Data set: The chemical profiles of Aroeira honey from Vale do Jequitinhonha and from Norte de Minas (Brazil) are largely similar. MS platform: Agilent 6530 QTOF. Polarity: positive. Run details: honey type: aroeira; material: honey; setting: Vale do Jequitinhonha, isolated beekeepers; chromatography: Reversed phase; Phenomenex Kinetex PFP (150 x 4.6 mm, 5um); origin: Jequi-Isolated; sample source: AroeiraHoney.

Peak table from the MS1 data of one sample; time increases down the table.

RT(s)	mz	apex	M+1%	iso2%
386	254.994	9.8e2	-	-
386	158.995	9.2e2	-	-
386	140.925	9.0e2	-	-
387	122.097	2.7e3	-	-
387	207.033	8.9e2	-	-
387	244.942	1.7e3	-	-
387	119.049	1.1e3	-	-
387	333.107	9.9e2	-	-
387	193.931	9.1e2	-	-
388	162.131	1.4e3	-	-
388	315.157	1.2e3	-	-
388	136.076	1.5e3	-	-
388	126.964	1.1e3	-	-
388	170.996	1.1e3	-	-
389	120.048	9.8e2	-	-
390	652.245	2.9e3	-	-
390	382.148	9.7e2	-	-
390	245.077	9.0e2	-	-
390	178.123	1.6e3	-	-
390	243.943	1.4e3	-	-
390	412.092	1.3e3	-	-
390	122.967	1.2e3	-	-
391	244.096	1.6e3	-	-
391	174.091	1.6e3	-	-
391	653.246	1.1e3	-	-
391	140.959	1.1e3	-	-
391	250.106	9.2e2	-	-
391	404.062	9.0e2	-	-
392	110.009	1.9e3	-	-
392	218.080	1.6e3	-	-
392	150.092	1.5e3	-	-
392	388.078	1.2e3	-	-
392	162.091	3.0e3	-	-
392	715.201	1.3e3	-	-
392	137.965	1.3e3	-	-
392	424.047	9.6e2	-	-
392	158.062	9.6e2	-	-
392	386.086	9.5e2	-	-
393	402.063	2.4e3	18	-
393	464.063	2.0e3	-	-
393	274.107	1.9e3	31	-
393	144.080	1.7e3	-	-
393	114.950	1.0e3	-	-
393	127.039	2.1e3	-	-
393	276.055	2.0e3	-	-
393	143.059	1.4e3	-	-
393	220.098	1.1e3	-	-
394	244.941	1.7e3	-	-
394	166.960	1.3e3	-	-
394	373.105	1.0e3	-	-
394	280.119	2.2e3	-	-
394	186.148	1.2e3	-	-
394	126.949	1.1e3	-	-
394	122.970	9.7e2	-	-
394	145.050	9.1e2	-	-
395	217.105	2.1e3	-	-
395	190.087	1.1e3	-	-
395	109.029	1.1e3	-	-
395	279.162	9.9e2	-	-
395	298.129	1.9e3	-	-
395	709.191	1.8e3	-	-
395	731.170	1.6e3	43	-
395	381.051	1.0e3	-	-
396	699.231	1.9e3	54	-
396	405.174	1.9e3	-	-
396	163.124	1.4e3	-	-
396	321.099	1.3e3	-	-
396	222.113	1.0e3	-	-
396	418.036	2.1e3	23	-
396	382.059	1.6e3	-	-
396	268.118	1.3e3	-	-
396	204.103	1.2e3	-	-
396	679.235	1.1e3	-	-
396	753.157	1.0e3	-	-
396	855.272	1.0e3	57	-
396	569.117	9.0e2	-	-
397	529.152	2.0e3	-	-
397	470.167	1.9e3	-	-
397	234.062	1.2e3	-	-
397	275.072	9.7e2	-	-
397	243.124	9.7e2	-	-
397	499.168	9.6e2	-	-
397	264.573	8.9e2	-	-
397	693.219	3.6e3	41	-
397	302.010	2.4e3	-	-
397	518.214	1.9e3	44	-
397	515.184	1.7e3	39	69
397	368.097	1.6e3	-	-
397	539.157	1.5e3	-	-
397	701.217	1.3e3	-	-
397	544.112	1.3e3	-	-
397	419.317	1.1e3	-	-
397	572.139	1.1e3	-	-
397	578.155	1.1e3	-	-
397	454.173	1.0e3	-	-
397	750.164	1.0e3	-	-
397	734.191	1.0e3	-	-
397	467.089	9.2e2	-	-
397	752.151	9.1e2	-	-
397	421.059	9.1e2	-	-
